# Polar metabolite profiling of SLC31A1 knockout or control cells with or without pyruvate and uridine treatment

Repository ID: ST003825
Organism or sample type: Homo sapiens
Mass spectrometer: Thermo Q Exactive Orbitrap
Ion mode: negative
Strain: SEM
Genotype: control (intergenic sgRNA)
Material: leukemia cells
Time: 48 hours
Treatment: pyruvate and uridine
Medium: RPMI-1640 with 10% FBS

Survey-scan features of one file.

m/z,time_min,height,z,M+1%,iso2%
344.980,8.33,7.4e4,-,-,-
166.999,8.36,2.6e5,-,-,-
95.980,8.36,2.3e5,-,-,-
259.985,8.36,2.0e5,-,-,-
258.985,8.36,1.3e5,-,-,-
350.976,8.36,1.1e5,-,-,-
290.100,8.36,1.1e5,-,-,-
350.055,8.36,9.2e4,-,-,-
139.040,8.36,8.7e4,-,-,-
281.471,8.36,8.4e4,-,-,-
379.089,8.38,4.6e5,-,-,-
264.073,8.38,2.5e5,-,-,-
229.035,8.38,1.9e5,-,-,-
351.074,8.38,1.8e5,-,-,-
221.067,8.38,1.8e5,-,-,-
327.057,8.38,1.7e5,-,-,-
173.046,8.38,1.4e5,-,-,-
593.101,8.38,1.3e5,-,-,-
146.024,8.38,1.1e5,-,-,-
333.083,8.38,8.0e4,-,-,-
363.075,8.38,7.4e4,-,-,-
237.062,8.41,9.4e5,-,-,-
144.969,8.41,3.6e5,-,-,-
201.052,8.41,3.2e5,-,-,-
110.025,8.41,2.6e5,-,-,-
136.040,8.41,2.3e5,-,-,-
135.026,8.41,2.1e5,-,-,-
228.000,8.41,1.1e5,-,-,-
183.000,8.41,1.1e5,-,-,-
292.075,8.41,1.0e5,-,-,-
161.046,8.41,1.0e5,-,-,-
273.061,8.41,8.6e4,-,-,-
257.981,8.43,1.3e6,1,9,19
308.067,8.43,1.1e6,-,-,-
206.031,8.43,2.9e5,-,-,-
196.054,8.43,1.9e5,-,-,-
137.024,8.43,1.7e5,-,-,-
144.995,8.43,1.6e5,-,-,-
426.937,8.43,1.6e5,-,-,-
198.986,8.43,1.4e5,-,-,-
164.989,8.43,1.4e5,-,-,-
291.053,8.43,1.4e5,-,-,-
229.987,8.43,1.3e5,-,-,-
280.029,8.43,1.1e5,-,-,-
127.040,8.43,1.1e5,-,-,-
280.984,8.43,9.1e4,-,-,-
292.087,8.43,8.1e4,-,-,-
225.041,8.43,7.6e4,-,-,-
246.062,8.43,7.4e4,-,-,-
263.088,8.45,7.6e4,-,-,-
168.012,8.46,1.6e6,-,-,-
371.020,8.46,1.1e6,1,15,-
155.000,8.46,1.0e6,-,-,-
255.992,8.46,4.5e5,-,-,-
88.988,8.46,4.5e5,-,-,-
319.048,8.46,3.8e5,-,-,-
165.030,8.46,3.3e5,-,-,-
233.067,8.46,2.4e5,-,-,-
215.056,8.46,2.0e5,-,-,-
84.009,8.46,1.9e5,-,-,-
143.035,8.46,1.9e5,-,-,-
308.098,8.46,1.5e5,-,-,-
402.014,8.46,1.5e5,1,11,-
368.090,8.46,1.4e5,-,-,-
171.139,8.46,1.4e5,-,-,-
463.110,8.46,1.4e5,-,-,-
166.054,8.46,1.3e5,-,-,-
318.051,8.46,1.3e5,-,-,-
123.056,8.46,1.2e5,-,-,-
319.031,8.46,1.1e5,-,-,-
445.100,8.46,8.6e4,-,-,-
136.994,8.46,8.2e4,-,-,-
165.032,8.48,1.0e6,-,-,-
106.996,8.48,5.2e5,-,-,-
231.062,8.48,4.2e5,-,-,-
125.024,8.48,4.1e5,-,-,-
179.020,8.48,3.0e5,-,-,-
212.002,8.48,3.0e5,-,-,-
141.019,8.48,2.6e5,-,-,-
234.062,8.48,2.3e5,-,-,-
155.035,8.48,2.2e5,-,-,-
74.025,8.48,2.0e5,-,-,-
238.065,8.48,1.5e5,-,-,-
211.001,8.48,1.3e5,-,-,-
142.051,8.48,9.9e4,-,-,-
260.993,8.48,9.8e4,-,-,-
303.967,8.48,8.4e4,-,-,-
384.068,8.48,7.7e4,-,-,-
497.096,8.50,9.1e4,-,-,-
75.009,8.51,1.6e6,-,-,-
118.051,8.51,8.2e5,-,-,-
336.064,8.51,6.6e5,-,-,-
331.088,8.51,6.5e5,-,-,-
76.970,8.51,4.3e5,-,-,-
178.992,8.51,3.9e5,-,-,-
353.054,8.51,3.9e5,-,-,-
369.085,8.51,3.6e5,1,20,3
373.045,8.51,2.4e5,1,21,-
355.034,8.51,2.0e5,1,8,-
185.987,8.51,1.7e5,-,-,-
111.020,8.51,1.6e5,-,-,-
96.977,8.51,1.5e5,-,-,-
329.073,8.51,1.3e5,-,-,-
358.071,8.51,1.2e5,-,-,-
291.008,8.51,1.2e5,-,-,-
262.056,8.51,1.1e5,-,-,-
451.022,8.51,1.1e5,-,-,-
112.004,8.51,1.1e5,-,-,-
279.036,8.51,9.6e4,-,-,-
607.939,8.51,9.5e4,-,-,-
227.202,8.51,7.8e4,-,-,-
353.071,8.53,6.2e5,-,-,-
345.067,8.53,1.4e5,-,-,-
203.020,8.53,1.4e6,1,9,-
121.029,8.53,4.2e5,-,-,-
123.061,8.53,2.9e5,-,-,-
138.986,8.53,1.9e5,-,-,-
161.036,8.53,1.8e5,-,-,-
145.051,8.53,1.6e5,-,-,-
222.999,8.53,1.4e5,-,-,-
237.124,8.53,1.3e5,-,-,-
143.108,8.53,1.3e5,-,-,-
382.081,8.53,1.2e5,-,-,-
115.040,8.53,9.8e4,-,-,-
303.466,8.53,8.9e4,-,-,-
230.986,8.53,8.0e4,-,-,-
356.056,8.53,7.9e4,-,-,-
269.030,8.53,7.8e4,-,-,-
357.068,8.56,6.4e5,-,-,-
439.149,8.56,5.1e5,-,-,-
127.999,8.56,2.7e5,-,-,-
193.035,8.56,2.7e5,-,-,-
91.022,8.56,2.6e5,-,-,-
145.062,8.56,2.6e5,-,-,-
207.051,8.56,2.3e5,-,-,-
116.983,8.56,1.6e5,-,-,-
369.068,8.56,1.3e5,-,-,-
469.103,8.56,1.1e5,-,-,-
395.047,8.56,1.0e5,-,-,-
375.057,8.56,9.5e4,-,-,-
248.050,8.56,9.1e4,-,-,-
332.091,8.56,8.9e4,-,-,-
342.082,8.56,8.7e4,-,-,-
139.051,8.56,8.4e4,-,-,-
519.102,8.56,8.0e4,-,-,-
134.025,8.56,7.7e4,-,-,-
271.058,8.56,7.4e4,-,-,-
165.048,8.58,1.2e6,-,-,-
154.062,8.58,5.8e5,-,-,-
266.060,8.58,3.4e5,-,-,-
187.022,8.58,3.3e5,-,-,-
333.047,8.58,2.7e5,-,-,-
269.014,8.58,2.1e5,-,-,-
142.015,8.58,2.0e5,-,-,-
290.991,8.58,1.2e5,-,-,-
380.091,8.58,1.0e5,-,-,-
144.002,8.58,1.0e5,-,-,-
304.067,8.58,9.5e4,-,-,-
163.074,8.61,8.2e5,-,-,-
246.034,8.61,3.6e5,-,-,-
135.056,8.61,2.1e5,-,-,-
221.030,8.61,2.0e5,-,-,-
408.060,8.61,1.9e5,-,-,-
98.025,8.61,1.9e5,-,-,-
131.054,8.61,1.6e5,-,-,-
383.986,8.61,1.6e5,-,-,-
438.094,8.61,1.5e5,-,-,-
379.051,8.61,1.2e5,-,-,-
440.152,8.61,1.2e5,-,-,-
238.979,8.61,9.3e4,-,-,-
115.076,8.61,9.1e4,-,-,-
397.080,8.61,7.4e4,-,-,-
419.064,8.63,3.4e5,-,-,-
664.119,8.63,2.0e5,1,32,-
411.097,8.63,1.3e5,-,-,-
513.088,8.63,7.6e4,-,-,-
111.009,8.63,1.3e6,-,-,-
291.072,8.63,8.1e5,-,-,-
461.075,8.63,5.0e5,1,30,5
363.057,8.63,4.0e5,-,-,-
369.004,8.63,3.4e5,1,13,-
349.078,8.63,2.3e5,-,-,-
153.019,8.63,2.0e5,-,-,-
193.008,8.63,2.0e5,-,-,-
262.066,8.63,1.6e5,-,-,-
170.009,8.63,1.6e5,-,-,-
188.020,8.63,1.4e5,-,-,-
401.057,8.63,1.2e5,-,-,-
123.056,8.63,1.1e5,-,-,-
96.009,8.63,1.0e5,-,-,-
371.047,8.63,9.7e4,-,-,-
381.105,8.63,9.6e4,-,-,-
152.035,8.63,8.8e4,-,-,-
289.056,8.63,8.5e4,-,-,-
267.060,8.63,8.1e4,-,-,-
422.144,8.65,2.3e5,1,9,-
171.007,8.66,1.1e6,-,-,-
318.096,8.66,5.9e5,1,18,-
364.057,8.66,5.0e5,-,-,-
383.047,8.66,5.0e5,-,-,-
343.043,8.66,4.9e5,1,17,-
439.090,8.66,4.6e5,-,-,-
383.064,8.66,4.3e5,-,-,-
381.085,8.66,4.2e5,-,-,-
122.025,8.66,3.6e5,-,-,-
223.046,8.66,3.3e5,-,-,-
122.991,8.66,1.8e5,-,-,-
169.062,8.66,1.5e5,-,-,-
163.061,8.66,1.4e5,-,-,-
127.040,8.66,1.3e5,-,-,-
382.067,8.66,1.3e5,-,-,-
294.070,8.66,1.3e5,-,-,-
215.020,8.66,1.2e5,-,-,-
121.041,8.66,1.2e5,-,-,-
338.062,8.66,1.2e5,-,-,-
418.068,8.66,1.1e5,-,-,-
381.049,8.66,1.1e5,-,-,-
278.013,8.66,1.0e5,-,-,-
420.067,8.66,9.7e4,-,-,-
487.095,8.66,9.1e4,-,-,-
251.077,8.66,8.8e4,-,-,-
319.079,8.66,8.5e4,-,-,-
251.041,8.66,8.4e4,-,-,-
495.079,8.66,8.4e4,-,-,-
118.015,8.66,8.2e4,-,-,-
216.015,8.66,8.1e4,-,-,-
374.082,8.66,7.6e4,-,-,-
256.096,8.68,4.1e5,1,14,-
242.080,8.68,3.5e5,-,-,-
292.073,8.68,2.1e5,-,-,-
88.040,8.68,1.3e6,-,-,-
263.041,8.68,2.9e5,-,-,-
148.033,8.68,2.4e5,-,-,-
193.024,8.68,2.0e5,-,-,-
130.999,8.68,1.5e5,-,-,-
460.078,8.68,1.3e5,-,-,-
380.065,8.68,9.5e4,-,-,-
353.993,8.71,1.1e6,1,12,6
348.063,8.71,8.4e5,-,-,-
197.022,8.71,2.6e5,-,-,-
109.041,8.71,2.1e5,-,-,-
263.002,8.71,1.8e5,1,28,-
407.063,8.71,1.1e5,-,-,-
278.999,8.71,8.8e4,-,-,-
456.025,8.71,7.5e4,-,-,-
347.043,8.73,3.6e5,-,-,-
449.075,8.73,2.9e5,1,18,-
363.038,8.73,2.3e5,-,-,-
429.049,8.73,2.1e5,-,-,-
571.000,8.73,1.9e5,-,-,-
437.081,8.73,7.5e4,-,-,-
152.989,8.73,5.8e5,-,-,-
432.128,8.73,5.5e5,-,-,-
218.031,8.73,5.1e5,-,-,-
165.020,8.73,3.2e5,-,-,-
331.049,8.73,2.5e5,-,-,-
151.051,8.73,2.1e5,-,-,-
242.176,8.73,1.5e5,-,-,-
230.986,8.73,1.2e5,-,-,-
283.068,8.73,1.2e5,-,-,-
381.110,8.73,1.2e5,-,-,-
448.079,8.73,1.0e5,-,-,-
382.986,8.73,9.9e4,-,-,-
392.036,8.73,9.4e4,-,-,-
297.047,8.73,8.5e4,-,-,-
619.100,8.75,2.5e5,-,-,-
608.161,8.76,6.3e5,1,11,3
322.021,8.76,5.3e5,-,-,-
126.003,8.76,5.0e5,-,-,-
421.062,8.76,5.0e5,-,-,-
233.030,8.76,2.8e5,-,-,-
342.076,8.76,2.7e5,-,-,-
445.079,8.76,2.5e5,-,-,-
302.035,8.76,2.1e5,-,-,-
557.143,8.76,1.9e5,-,-,-
321.082,8.76,1.7e5,-,-,-
399.079,8.76,1.5e5,-,-,-
175.074,8.78,6.6e5,-,-,-
373.078,8.78,4.7e5,-,-,-
393.014,8.78,4.6e5,-,-,-
391.052,8.78,3.2e5,-,-,-
458.040,8.78,3.1e5,-,-,-
365.018,8.78,2.8e5,-,-,-
276.074,8.78,2.0e5,-,-,-
271.004,8.78,1.9e5,-,-,-
433.132,8.78,1.9e5,-,-,-
317.052,8.78,1.8e5,-,-,-
537.112,8.81,2.0e5,-,-,-
301.043,8.83,5.2e5,-,-,-
471.071,8.83,5.0e5,-,-,-
456.087,8.83,4.3e5,-,-,-
340.061,8.83,3.7e5,-,-,-
283.264,8.83,3.3e5,-,-,-
350.049,8.83,2.7e5,-,-,-
80.965,8.86,1.2e6,-,-,-
182.010,8.86,8.5e5,-,-,-
128.007,8.86,3.5e5,-,-,-
366.068,8.86,2.9e5,-,-,-
267.072,8.86,2.6e5,-,-,-
211.002,8.88,1.1e6,-,-,-
83.014,8.88,1.1e6,-,-,-
272.089,8.88,5.1e5,-,-,-
72.993,8.88,3.8e5,-,-,-
395.084,8.88,3.2e5,-,-,-
693.124,8.90,1.4e5,1,27,-
535.075,8.90,1.2e5,-,-,-
544.070,8.90,1.2e5,-,-,-
440.106,8.90,1.1e5,-,-,-
376.005,8.90,1.1e5,-,-,-
678.140,8.90,1.0e5,-,-,-
243.015,8.90,7.9e4,-,-,-
86.001,8.91,1.6e6,-,-,-
131.035,8.91,1.2e6,-,-,-
117.008,8.91,7.8e5,-,-,-
332.076,8.91,5.6e5,-,-,-
389.013,8.91,5.0e5,1,7,-
351.093,8.91,3.0e5,-,-,-
375.003,8.93,1.0e6,-,-,-
253.002,8.93,9.6e5,-,-,-
170.009,8.93,9.6e5,-,-,-
365.037,8.93,5.6e5,-,-,-
231.062,8.93,3.4e5,-,-,-
265.020,8.93,3.2e5,-,-,-
467.107,8.93,2.7e5,-,-,-
334.076,8.95,7.5e5,-,-,-
339.960,8.95,7.1e5,1,7,-
73.029,8.95,5.6e5,-,-,-
234.992,8.95,3.8e5,-,-,-
349.042,8.95,2.8e5,-,-,-
157.014,8.98,8.6e5,-,-,-
390.037,8.98,3.0e5,-,-,-
397.964,8.98,2.6e5,-,-,-
345.083,8.98,2.6e5,-,-,-
174.999,9.00,1.4e6,-,-,-
155.000,9.00,1.3e6,-,-,-
190.036,9.00,7.7e5,-,-,-
342.075,9.00,2.8e5,-,-,-
175.047,9.03,9.7e5,-,-,-
838.141,9.03,8.8e5,1,46,-
423.078,9.03,6.8e5,1,12,-
441.089,9.03,4.3e5,-,-,-
662.104,9.03,4.0e5,1,23,8
337.078,9.03,3.6e5,-,-,-
549.058,9.03,3.6e5,-,-,-
264.073,9.03,3.0e5,1,4,-
263.041,9.03,2.6e5,-,-,-
451.072,9.03,2.3e5,-,-,-
467.113,9.03,2.0e5,-,-,-
507.079,9.05,4.1e5,-,-,-
371.084,9.05,2.5e5,-,-,-
540.053,9.05,2.9e5,1,8,6
88.012,9.05,2.9e5,-,-,-
341.956,9.05,2.0e5,-,-,-
248.973,9.07,1.9e5,-,-,-
378.074,9.07,8.0e4,-,-,-
410.103,9.08,8.2e5,-,-,-
345.058,9.08,7.6e5,-,-,-
161.009,9.08,7.2e5,-,-,-
127.051,9.08,4.9e5,-,-,-
261.073,9.08,3.7e5,-,-,-
211.025,9.08,3.7e5,-,-,-
379.069,9.08,3.5e5,1,11,-
301.057,9.08,3.2e5,-,-,-
266.060,9.08,2.4e5,-,-,-
481.083,9.08,2.1e5,-,-,-
329.052,9.08,1.8e5,-,-,-
247.094,9.08,1.8e5,-,-,-
389.035,9.08,1.7e5,-,-,-
471.100,9.08,1.6e5,-,-,-
265.020,9.08,1.5e5,-,-,-
128.007,9.10,5.4e5,-,-,-
165.020,9.10,3.5e5,-,-,-
349.078,9.10,2.6e5,-,-,-
380.093,9.10,1.4e5,-,-,-
522.013,9.12,8.2e4,1,20,-
573.032,9.13,1.6e6,1,19,6
396.999,9.13,1.2e6,1,11,-
461.075,9.13,1.1e6,1,23,-
229.977,9.13,9.1e5,-,-,-
175.010,9.13,8.7e5,-,-,-
175.051,9.13,8.5e5,-,-,-
88.004,9.13,6.1e5,-,-,-
219.051,9.13,6.0e5,-,-,-
213.982,9.13,4.6e5,-,-,-
95.014,9.13,4.1e5,-,-,-
425.094,9.13,3.4e5,-,-,-
279.061,9.13,3.3e5,-,-,-
126.020,9.13,3.2e5,-,-,-
88.040,9.13,3.1e5,-,-,-
117.008,9.13,3.0e5,-,-,-
389.073,9.13,1.9e5,-,-,-
333.046,9.13,1.8e5,-,-,-
433.061,9.13,1.6e5,-,-,-
353.009,9.13,1.5e5,-,-,-
313.078,9.13,1.5e5,-,-,-
419.064,9.13,1.4e5,-,-,-
447.060,9.13,1.3e5,-,-,-
309.019,9.15,1.4e6,1,15,2
381.068,9.15,3.1e5,-,-,-
255.062,9.15,1.5e5,-,-,-
